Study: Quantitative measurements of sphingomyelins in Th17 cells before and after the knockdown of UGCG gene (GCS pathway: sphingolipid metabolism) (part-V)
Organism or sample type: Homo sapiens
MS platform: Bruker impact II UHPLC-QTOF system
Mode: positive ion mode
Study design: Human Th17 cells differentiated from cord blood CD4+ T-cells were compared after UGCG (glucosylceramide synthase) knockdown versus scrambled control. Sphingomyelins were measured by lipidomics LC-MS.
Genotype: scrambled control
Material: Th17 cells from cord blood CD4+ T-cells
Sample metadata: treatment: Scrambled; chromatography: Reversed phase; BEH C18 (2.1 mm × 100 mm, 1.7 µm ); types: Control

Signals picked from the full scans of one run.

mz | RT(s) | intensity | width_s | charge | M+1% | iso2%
862.779 | 515 | 7.6e3 | 8 | 1 | 66 | -
577.587 | 515 | 1.6e3 | 8 | - | - | -
883.708 | 516 | 7.1e3 | 6 | 1 | 61 | 23
909.723 | 516 | 1.7e3 | 9 | - | - | -
736.571 | 516 | 9.7e2 | 10 | - | - | -
287.022 | 516 | 2.9e3 | 482 | - | - | -
685.493 | 516 | 1.6e3 | 5 | 1 | 60 | 75
661.527 | 516 | 1.4e3 | 5 | 1 | 48 | -
975.762 | 516 | 1.3e3 | 13 | 1 | 70 | -
645.553 | 516 | 1.1e3 | 5 | - | - | -
261.100 | 517 | 4.6e3 | 438 | - | - | -
231.890 | 517 | 3.1e3 | 413 | - | - | -
867.734 | 517 | 2.2e3 | 7 | - | - | -
806.754 | 517 | 2.0e3 | 7 | 1 | 55 | -
851.649 | 517 | 1.0e3 | 6 | - | - | -
535.504 | 517 | 6.4e3 | 6 | 1 | 30 | -
841.720 | 517 | 4.3e3 | 5 | 1 | 51 | -
811.710 | 517 | 2.5e3 | 6 | 1 | 53 | -
780.739 | 517 | 1.9e3 | 6 | 1 | 60 | -
847.816 | 517 | 1.4e3 | 5 | 1 | 69 | -
563.535 | 517 | 1.2e3 | 5 | - | - | -
766.759 | 517 | 1.0e3 | 3 | - | - | -
831.678 | 518 | 9.8e3 | 7 | - | - | -
785.694 | 518 | 4.8e3 | 6 | 1 | 61 | 19
833.682 | 518 | 2.1e3 | 8 | 1 | 40 | -
507.473 | 518 | 2.0e3 | 6 | 1 | 40 | -
825.634 | 518 | 1.7e3 | 6 | 1 | 54 | -
579.416 | 518 | 1.2e3 | 10 | - | - | -
885.772 | 518 | 1.1e3 | 10 | - | - | -
803.674 | 518 | 2.1e3 | 4 | 1 | 40 | -
629.546 | 518 | 1.7e3 | 10 | 1 | 45 | -
881.660 | 518 | 1.3e3 | 8 | - | - | -
869.798 | 518 | 1.1e3 | 4 | 1 | 71 | -
619.538 | 518 | 9.6e2 | 3 | - | - | -
635.511 | 519 | 1.5e3 | 4 | - | - | -
910.776 | 519 | 1.2e3 | 6 | - | - | -
484.381 | 519 | 9.7e2 | 77 | - | - | -
949.753 | 519 | 5.7e3 | 8 | 1 | 62 | 29
254.905 | 519 | 5.5e3 | 423 | - | - | -
827.636 | 519 | 1.2e3 | 5 | 1 | 46 | -
634.645 | 519 | 1.1e3 | 6 | - | - | -
928.825 | 520 | 7.0e3 | 8 | 1 | 67 | -
973.719 | 520 | 1.3e3 | 6 | 1 | 56 | 59
775.653 | 520 | 9.7e3 | 4 | 1 | 55 | 21
603.530 | 520 | 9.1e3 | 9 | 1 | 40 | -
509.489 | 520 | 9.0e3 | 4 | 1 | 39 | 10
947.704 | 520 | 6.4e3 | 7 | 1 | 66 | 62
481.458 | 520 | 5.8e3 | 4 | 1 | 33 | -
537.520 | 520 | 3.5e3 | 5 | 1 | 43 | -
754.723 | 520 | 1.2e3 | 3 | - | - | -
759.679 | 521 | 6.2e3 | 4 | 1 | 56 | 15
832.682 | 521 | 5.0e3 | 8 | - | - | -
815.697 | 521 | 4.6e3 | 27 | 1 | 59 | 21
933.780 | 521 | 1.8e3 | 8 | 1 | 68 | -
495.437 | 521 | 1.1e3 | 4 | - | - | -
565.554 | 521 | 1.1e3 | 7 | - | - | -
930.833 | 521 | 1.8e3 | 8 | - | - | -
954.834 | 522 | 1.6e3 | 15 | 1 | 73 | -
932.856 | 522 | 1.0e3 | 6 | - | - | -
858.785 | 523 | 9.8e2 | 3 | - | - | -
917.822 | 523 | 1.9e3 | 7 | 1 | 85 | -
424.210 | 523 | 9.9e2 | 62 | - | - | -
328.382 | 523 | 9.7e2 | 6 | - | - | -
494.229 | 524 | 3.1e3 | 280 | - | - | -
736.750 | 525 | 1.9e3 | 4 | 1 | 55 | -
577.514 | 525 | 5.7e3 | 8 | 1 | 37 | -
906.839 | 525 | 1.7e3 | 6 | 1 | 71 | -
780.775 | 525 | 1.2e3 | 5 | 1 | 64 | -
963.660 | 525 | 1.1e3 | 5 | 1 | 58 | 55
891.810 | 526 | 3.5e3 | 9 | 1 | 89 | -
495.233 | 526 | 1.3e3 | 153 | - | - | -
591.603 | 527 | 2.6e3 | 6 | 1 | 44 | -
608.631 | 527 | 9.8e2 | 5 | - | - | -
916.826 | 528 | 9.9e2 | 7 | - | - | -
551.499 | 529 | 4.9e3 | 5 | 1 | 37 | -
869.661 | 529 | 1.3e3 | 4 | 1 | 57 | -
881.830 | 529 | 1.2e3 | 6 | - | - | -
454.243 | 529 | 9.8e2 | 92 | - | - | -
910.685 | 530 | 3.9e3 | 4 | 1 | 60 | 60
890.811 | 530 | 3.4e3 | 7 | - | - | -
565.587 | 530 | 1.3e3 | 7 | - | - | -
886.686 | 530 | 1.2e3 | 3 | 1 | 69 | 66
233.888 | 530 | 1.0e3 | 20 | - | - | -
865.797 | 530 | 4.2e3 | 9 | 1 | 77 | -
895.766 | 530 | 9.8e2 | 7 | 1 | 70 | -
860.802 | 531 | 1.2e3 | 7 | 1 | 67 | -
911.740 | 531 | 2.4e3 | 7 | 1 | 67 | 36
881.736 | 532 | 2.0e3 | 4 | - | - | -
855.716 | 533 | 8.8e3 | 4 | 1 | 57 | 26
561.520 | 533 | 1.5e3 | 8 | - | - | -
839.742 | 533 | 4.0e3 | 7 | 1 | 58 | 21
834.786 | 533 | 3.1e3 | 7 | 1 | 73 | 25
977.784 | 533 | 1.5e3 | 8 | 1 | 69 | -
879.680 | 533 | 1.4e3 | 7 | 1 | 63 | 91
957.860 | 533 | 9.7e2 | 10 | - | - | -
563.536 | 534 | 7.3e3 | 5 | 1 | 46 | 11
864.796 | 534 | 7.0e3 | 8 | - | - | -
808.770 | 534 | 5.8e3 | 6 | 1 | 62 | 20
869.752 | 534 | 2.2e3 | 6 | 1 | 56 | -
550.487 | 534 | 1.2e3 | 8 | - | - | -
791.744 | 534 | 1.1e3 | 5 | - | - | -
535.505 | 534 | 1.1e4 | 6 | 1 | 39 | -
885.725 | 534 | 6.8e3 | 6 | 1 | 52 | 28
713.525 | 534 | 4.6e3 | 5 | 1 | 44 | 41
853.665 | 534 | 4.0e3 | 6 | 1 | 53 | 66
689.559 | 535 | 4.1e3 | 4 | 1 | 59 | 23
860.713 | 535 | 3.7e3 | 9 | 1 | 45 | -
673.585 | 535 | 2.0e3 | 4 | 1 | 54 | -
956.856 | 535 | 1.3e3 | 9 | - | - | -
935.796 | 535 | 2.1e3 | 8 | 1 | 75 | -
951.770 | 536 | 6.0e3 | 8 | 1 | 73 | 34
467.208 | 536 | 1.1e3 | 143 | - | - | -
930.841 | 536 | 6.3e3 | 8 | 1 | 63 | 27
565.552 | 537 | 1.2e3 | 5 | - | - | -
453.194 | 537 | 1.0e3 | 142 | - | - | -
843.736 | 538 | 2.4e3 | 8 | 1 | 56 | -
447.395 | 538 | 1.2e3 | 385 | - | - | -
838.781 | 538 | 8.4e3 | 8 | 1 | 62 | 19
859.710 | 538 | 6.3e3 | 8 | - | - | -
523.468 | 538 | 3.7e3 | 4 | 1 | 36 | -
782.755 | 538 | 2.6e3 | 4 | 1 | 65 | -
868.676 | 538 | 1.9e3 | 3 | 1 | 58 | 51
736.571 | 538 | 1.0e3 | 15 | - | - | -
647.569 | 539 | 6.4e3 | 4 | 1 | 46 | -
949.720 | 539 | 6.3e3 | 5 | 1 | 59 | 62
663.544 | 540 | 1.1e4 | 4 | 1 | 47 | 24
923.706 | 543 | 7.8e3 | 5 | 1 | 63 | 65
919.841 | 543 | 1.1e3 | 8 | 1 | 80 | -
577.515 | 543 | 3.0e3 | 17 | - | - | -
591.425 | 544 | 1.2e3 | 27 | - | - | -
360.292 | 545 | 1.2e3 | 73 | - | - | -
579.530 | 547 | 1.7e3 | 12 | 1 | 42 | -
918.842 | 547 | 9.6e2 | 10 | - | - | -
289.020 | 547 | 1.4e3 | 171 | - | - | -
867.772 | 548 | 1.8e3 | 9 | 1 | 64 | -
862.816 | 548 | 1.8e3 | 7 | 1 | 71 | -
938.716 | 548 | 1.5e3 | 4 | 1 | 77 | 74
552.502 | 548 | 1.1e3 | 5 | - | - | -
829.704 | 548 | 9.9e2 | 8 | - | - | -
893.827 | 548 | 1.6e3 | 9 | 1 | 84 | -
589.552 | 549 | 1.2e3 | 8 | - | - | -
593.618 | 550 | 1.3e3 | 5 | - | - | -
979.799 | 551 | 2.6e3 | 8 | 1 | 77 | -
959.875 | 551 | 1.6e3 | 9 | 1 | 55 | -
913.755 | 552 | 1.8e3 | 8 | 1 | 69 | -
892.826 | 552 | 1.7e3 | 8 | - | - | -
819.774 | 552 | 1.1e3 | 6 | 1 | 66 | -
836.800 | 552 | 6.1e3 | 5 | 1 | 57 | 19
591.567 | 552 | 1.0e3 | 7 | 1 | 61 | -
881.695 | 553 | 3.4e3 | 6 | 1 | 59 | 70
958.871 | 553 | 2.6e3 | 7 | - | - | -
887.740 | 553 | 2.2e3 | 10 | - | - | -
228.053 | 555 | 1.2e3 | 16 | - | - | -
565.552 | 557 | 6.2e3 | 5 | 1 | 36 | 10
953.785 | 557 | 8.1e3 | 8 | 1 | 64 | 30
932.856 | 557 | 7.7e3 | 7 | 1 | 67 | 26
937.812 | 557 | 2.3e3 | 7 | 1 | 68 | -
888.744 | 557 | 1.6e3 | 10 | 1 | 39 | -
551.499 | 558 | 5.2e3 | 5 | 1 | 41 | -
810.786 | 558 | 3.5e3 | 4 | 1 | 54 | 18
866.811 | 558 | 2.5e3 | 9 | 1 | 59 | -
896.706 | 558 | 1.8e3 | 4 | 1 | 60 | 62
509.489 | 558 | 1.1e3 | 5 | - | - | -
546.396 | 559 | 1.9e3 | 516 | - | - | -
291.054 | 559 | 9.7e2 | 239 | - | - | -
911.797 | 562 | 6.4e3 | 6 | 1 | 70 | 27
691.575 | 562 | 1.9e3 | 4 | 1 | 53 | -
951.737 | 562 | 1.9e3 | 5 | 1 | 63 | 53
331.266 | 563 | 2.4e3 | 417 | - | - | -
885.782 | 568 | 7.3e3 | 5 | 1 | 65 | 19
911.780 | 569 | 1.1e3 | 5 | 1 | 58 | -
986.901 | 570 | 1.6e3 | 8 | 1 | 77 | 33
359.295 | 571 | 2.2e3 | 403 | - | - | -
394.350 | 571 | 1.4e3 | 488 | - | - | -
1007.830 | 571 | 1.9e3 | 8 | 1 | 79 | 36
332.295 | 572 | 1.3e3 | 113 | - | - | -
941.785 | 572 | 1.0e3 | 11 | - | - | -
915.770 | 573 | 1.4e3 | 10 | - | - | -
885.761 | 574 | 6.5e3 | 6 | 1 | 65 | 27
869.787 | 574 | 2.4e3 | 6 | 1 | 65 | 24
864.832 | 574 | 1.4e3 | 5 | 1 | 54 | -
591.568 | 574 | 2.6e3 | 6 | 1 | 47 | -
894.842 | 574 | 1.2e3 | 9 | 1 | 55 | -
981.815 | 575 | 5.0e3 | 9 | 1 | 69 | 34
965.842 | 576 | 1.3e3 | 10 | 1 | 83 | -
960.887 | 576 | 4.1e3 | 8 | 1 | 74 | 25
843.771 | 580 | 7.4e3 | 4 | 1 | 52 | 17
537.520 | 580 | 3.4e3 | 4 | 1 | 36 | -
838.816 | 581 | 1.3e3 | 4 | 1 | 64 | -
957.806 | 582 | 1.8e3 | 8 | - | - | -
476.304 | 583 | 1.1e3 | 168 | 1 | 44 | -
955.800 | 584 | 6.9e3 | 8 | 1 | 59 | -
934.871 | 584 | 5.2e3 | 7 | 1 | 64 | 21
242.282 | 584 | 4.3e3 | 502 | - | - | -
939.826 | 584 | 1.7e3 | 8 | 1 | 69 | -
291.017 | 588 | 1.6e3 | 484 | - | - | -
384.103 | 590 | 1.5e3 | 451 | - | - | -
929.785 | 590 | 8.9e3 | 5 | 1 | 67 | 30
913.812 | 590 | 2.1e3 | 5 | 1 | 68 | -
908.857 | 591 | 6.3e3 | 5 | 1 | 68 | 23
214.250 | 591 | 1.1e3 | 61 | - | - | -
1035.860 | 593 | 1.2e3 | 8 | 1 | 77 | -
453.244 | 595 | 3.7e3 | 412 | - | - | -
242.878 | 595 | 1.4e3 | 79 | - | - | -
614.480 | 595 | 2.2e3 | 532 | - | - | -
913.794 | 595 | 1.1e3 | 7 | 1 | 67 | -
332.328 | 596 | 2.1e3 | 491 | - | - | -
969.816 | 596 | 1.1e3 | 9 | 1 | 70 | -
943.801 | 597 | 1.4e3 | 11 | 1 | 67 | -
228.266 | 598 | 1.1e3 | 79 | - | - | -
1009.846 | 598 | 3.4e3 | 9 | 1 | 74 | -
922.872 | 599 | 1.2e3 | 10 | - | - | -
993.872 | 599 | 9.6e2 | 10 | 1 | 77 | -
244.876 | 599 | 1.8e3 | 404 | - | - | -
988.917 | 600 | 2.5e3 | 9 | 1 | 69 | 23
368.422 | 603 | 1.3e3 | 166 | - | - | -
593.583 | 605 | 1.5e3 | 5 | - | - | -
887.776 | 605 | 3.0e3 | 5 | 1 | 60 | 26
871.803 | 605 | 1.0e3 | 6 | 1 | 71 | -
962.902 | 609 | 3.7e3 | 10 | 1 | 69 | 28
967.858 | 609 | 1.2e3 | 11 | - | - | -
983.831 | 610 | 5.2e3 | 9 | 1 | 62 | 29
1101.847 | 613 | 1.4e3 | 7 | - | - | -
1086.877 | 614 | 1.3e3 | 6 | 1 | 45 | -
1102.850 | 615 | 1.2e3 | 6 | 1 | 51 | -
1085.873 | 615 | 1.7e3 | 6 | - | - | -
957.816 | 617 | 6.4e3 | 6 | 1 | 67 | 34
936.888 | 617 | 4.3e3 | 5 | 1 | 72 | 27
941.842 | 617 | 1.5e3 | 6 | 1 | 72 | -
422.212 | 618 | 1.6e3 | 303 | - | - | -
279.091 | 626 | 2.0e3 | 532 | - | - | -
812.442 | 626 | 1.4e3 | 338 | - | - | -
971.831 | 626 | 1.3e3 | 12 | 1 | 66 | -
1037.876 | 626 | 1.3e3 | 11 | 1 | 74 | 37
1016.948 | 627 | 1.1e3 | 9 | - | - | -
210.896 | 631 | 2.9e3 | 397 | - | - | -
368.217 | 632 | 9.6e2 | 300 | - | - | -
556.438 | 633 | 2.2e3 | 510 | - | - | -
801.682 | 635 | 1.4e3 | 9 | 1 | 72 | -
288.216 | 636 | 9.7e2 | 45 | - | - | -
1012.864 | 637 | 1.9e3 | 9 | 1 | 53 | -
496.418 | 637 | 1.8e3 | 515 | - | - | -
990.933 | 638 | 2.1e3 | 10 | 1 | 64 | -
433.380 | 639 | 1.9e3 | 402 | - | - | -
1011.861 | 640 | 2.9e3 | 10 | - | - | -
387.231 | 644 | 1.1e3 | 137 | - | - | -
327.901 | 645 | 9.7e2 | 49 | - | - | -
620.433 | 647 | 9.6e2 | 42 | - | - | -
985.847 | 648 | 4.3e3 | 6 | 1 | 71 | 33
964.919 | 648 | 3.0e3 | 6 | 1 | 71 | 29
969.874 | 648 | 1.0e3 | 6 | 1 | 91 | -
375.344 | 651 | 1.0e3 | 33 | - | - | -
226.104 | 651 | 9.9e2 | 19 | - | - | -
828.416 | 654 | 1.2e3 | 302 | - | - | -
414.267 | 665 | 1.0e3 | 127 | - | - | -
644.491 | 666 | 1.3e3 | 182 | - | - | -
576.407 | 673 | 1.1e3 | 146 | - | - | -
305.032 | 674 | 5.8e3 | 489 | - | - | -
313.319 | 676 | 4.3e3 | 515 | - | - | -
425.363 | 678 | 1.1e3 | 78 | - | - | -
306.036 | 680 | 1.2e3 | 41 | - | - | -
452.392 | 681 | 1.7e3 | 292 | - | - | -
532.381 | 681 | 1.1e3 | 380 | - | - | -
1013.878 | 683 | 1.7e3 | 7 | - | - | -
1014.881 | 684 | 1.4e3 | 7 | 1 | 43 | -
992.949 | 685 | 1.3e3 | 6 | 1 | 60 | -
325.318 | 687 | 9.8e2 | 105 | - | - | -
283.173 | 688 | 1.0e3 | 83 | - | - | -
211.084 | 691 | 9.7e2 | 14 | - | - | -
600.465 | 692 | 2.0e3 | 289 | - | - | -
243.901 | 693 | 1.4e3 | 100 | - | - | -
344.332 | 694 | 1.2e3 | 381 | - | - | -
482.402 | 696 | 2.7e3 | 511 | - | - | -
224.889 | 700 | 1.5e3 | 307 | - | - | -
229.892 | 701 | 3.3e3 | 425 | - | - | -
590.423 | 704 | 2.2e3 | 527 | - | - | -
320.822 | 704 | 9.9e2 | 301 | - | - | -
565.351 | 716 | 1.0e3 | 95 | - | - | -
252.907 | 716 | 6.0e3 | 433 | - | - | -
543.338 | 720 | 9.5e2 | 265 | - | - | -
635.452 | 721 | 1.0e3 | 258 | - | - | -
1041.908 | 723 | 1.3e3 | 8 | - | - | -
360.360 | 728 | 1.4e3 | 360 | - | - | -
388.251 | 739 | 1.4e3 | 25 | - | - | -
330.103 | 743 | 1.4e3 | 351 | - | - | -
502.371 | 746 | 1.4e3 | 291 | 1 | 31 | -
377.324 | 746 | 1.2e3 | 211 | - | - | -
360.293 | 746 | 1.4e3 | 347 | - | - | -
570.454 | 748 | 2.4e3 | 506 | - | - | -
345.836 | 751 | 1.4e3 | 254 | - | - | -
288.217 | 752 | 1.1e3 | 35 | - | - | -
225.205 | 754 | 1.7e3 | 423 | - | - | -
508.296 | 755 | 1.3e3 | 378 | - | - | -
897.405 | 755 | 1.0e3 | 110 | - | - | -
658.506 | 760 | 1.6e3 | 502 | - | - | -
273.006 | 767 | 1.3e3 | 64 | - | - | -
790.584 | 773 | 9.6e2 | 40 | - | - | -
703.536 | 776 | 1.0e3 | 3 | - | - | -
357.298 | 784 | 9.6e2 | 39 | - | - | -
270.313 | 791 | 1.2e3 | 323 | - | - | -
356.295 | 800 | 1.8e3 | 402 | - | - | -
293.015 | 801 | 1.0e3 | 122 | - | - | -
634.448 | 803 | 2.3e3 | 492 | - | - | -
343.837 | 803 | 2.4e3 | 398 | - | - | -
322.845 | 805 | 1.2e3 | 183 | - | - | -
220.892 | 806 | 2.5e3 | 397 | - | - | -
483.405 | 811 | 1.2e3 | 106 | - | - | -
432.278 | 812 | 1.5e3 | 173 | - | - | -
288.218 | 813 | 9.6e2 | 45 | - | - | -
363.308 | 813 | 1.2e3 | 151 | - | - | -
565.352 | 814 | 1.0e3 | 112 | - | - | -
424.360 | 816 | 2.3e3 | 503 | - | - | -
341.840 | 820 | 1.7e3 | 323 | - | - | -
333.297 | 820 | 1.1e3 | 103 | - | - | -
880.428 | 825 | 1.1e3 | 328 | - | - | -
222.890 | 826 | 3.8e3 | 405 | - | - | -
258.277 | 826 | 1.1e3 | 7 | - | - | -
236.914 | 829 | 1.3e3 | 409 | - | - | -
234.916 | 831 | 1.5e3 | 143 | - | - | -
615.454 | 833 | 1.1e3 | 15 | - | - | -
241.885 | 834 | 1.8e3 | 366 | - | - | -
194.884 | 836 | 1.7e3 | 391 | - | - | -
371.256 | 836 | 1.1e3 | 102 | - | - | -
380.335 | 839 | 1.2e3 | 85 | - | - | -
256.904 | 853 | 1.5e3 | 189 | - | - | -
469.294 | 853 | 9.8e2 | 14 | - | - | -
239.147 | 856 | 1.2e3 | 62 | - | - | -
593.439 | 856 | 1.0e3 | 23 | - | - | -
243.286 | 857 | 1.1e3 | 18 | - | - | -
387.231 | 860 | 1.1e3 | 74 | - | - | -
239.887 | 862 | 2.0e3 | 334 | - | - | -
896.402 | 864 | 1.6e3 | 348 | - | - | -
230.210 | 865 | 2.3e3 | 239 | - | - | -
319.282 | 867 | 1.1e3 | 135 | - | - | -
214.893 | 871 | 1.8e3 | 365 | - | - | -
314.323 | 874 | 1.3e3 | 42 | - | - | -
212.894 | 877 | 4.5e3 | 412 | - | - | -
237.909 | 899 | 4.3e3 | 408 | - | - | -
192.886 | 902 | 1.2e3 | 35 | - | - | -
330.265 | 905 | 1.1e4 | 431 | - | - | -
306.225 | 907 | 1.4e3 | 20 | - | - | -
701.406 | 908 | 4.6e3 | 353 | 1 | 52 | 19
327.379 | 908 | 4.0e3 | 515 | - | - | -
378.899 | 908 | 2.8e3 | 3 | - | - | -
301.139 | 908 | 2.6e3 | 399 | - | - | -
446.886 | 908 | 2.1e3 | 2 | - | - | -
310.911 | 908 | 1.9e3 | 274 | - | - | -
498.898 | 908 | 1.8e3 | 2 | - | - | -
258.898 | 908 | 1.4e3 | 3 | - | - | -
314.885 | 908 | 1.3e3 | 3 | - | - | -
242.924 | 909 | 8.2e3 | 3 | - | - | -
311.887 | 909 | 8.1e3 | 2 | 1 | 23 | 50
379.875 | 909 | 7.3e3 | 2 | 1 | 20 | 46
362.924 | 909 | 6.5e3 | 3 | - | - | -
447.862 | 909 | 6.3e3 | 2 | 1 | 20 | 43
243.900 | 909 | 6.2e3 | 2 | - | - | -
325.903 | 909 | 5.0e3 | 2 | 1 | 19 | 36
294.937 | 909 | 5.0e3 | 3 | - | - | -
240.965 | 909 | 4.9e3 | 3 | - | - | -
257.916 | 909 | 4.6e3 | 2 | - | - | -
760.581 | 909 | 4.4e3 | 2 | 1 | 52 | -
430.912 | 909 | 4.0e3 | 3 | - | - | -
532.799 | 909 | 3.9e3 | 2 | 1 | 26 | 106
396.825 | 909 | 3.7e3 | 2 | - | - | -
327.861 | 909 | 3.6e3 | 3 | 1 | 19 | 55
398.822 | 909 | 3.3e3 | 2 | - | - | -
461.878 | 909 | 3.1e3 | 2 | - | - | -
393.890 | 909 | 3.0e3 | 2 | - | - | -
395.849 | 909 | 3.0e3 | 2 | - | - | -
515.850 | 909 | 2.9e3 | 2 | - | - | -
732.549 | 909 | 2.6e3 | 2 | 1 | 48 | -
548.773 | 909 | 2.6e3 | 2 | - | - | -
259.914 | 909 | 2.5e3 | 2 | - | - | -
245.899 | 909 | 2.5e3 | 2 | - | - | -
463.836 | 909 | 2.4e3 | 3 | - | - | -
550.771 | 909 | 2.3e3 | 2 | - | - | -
295.955 | 909 | 2.2e3 | 2 | - | - | -
339.919 | 909 | 2.0e3 | 2 | - | - | -
309.970 | 909 | 2.0e3 | 2 | - | - | -
376.940 | 909 | 1.9e3 | 2 | - | - | -
267.966 | 909 | 1.9e3 | 3 | - | - | -
269.965 | 909 | 1.9e3 | 3 | - | - | -
398.246 | 909 | 1.8e3 | 337 | - | - | -
463.876 | 909 | 1.8e3 | 2 | - | - | -
706.536 | 909 | 1.8e3 | 3 | 1 | 56 | -
465.834 | 909 | 1.7e3 | 3 | - | - | -
444.928 | 909 | 1.7e3 | 2 | - | - | -
579.416 | 909 | 1.7e3 | 350 | 1 | 53 | -
395.889 | 909 | 1.6e3 | 3 | - | - | -
517.847 | 909 | 1.6e3 | 2 | - | - | -
531.822 | 909 | 1.6e3 | 3 | - | - | -
341.875 | 909 | 1.5e3 | 2 | - | - | -
475.893 | 909 | 1.5e3 | 2 | - | - | -
308.953 | 909 | 1.5e3 | 3 | - | - | -
788.612 | 909 | 1.5e3 | 4 | 1 | 80 | -
397.847 | 909 | 1.4e3 | 3 | - | - | -
583.837 | 909 | 1.4e3 | 2 | - | - | -
256.939 | 909 | 1.4e3 | 3 | - | - | -
786.598 | 909 | 1.3e3 | 2 | - | - | -
477.851 | 909 | 1.2e3 | 2 | - | - | -
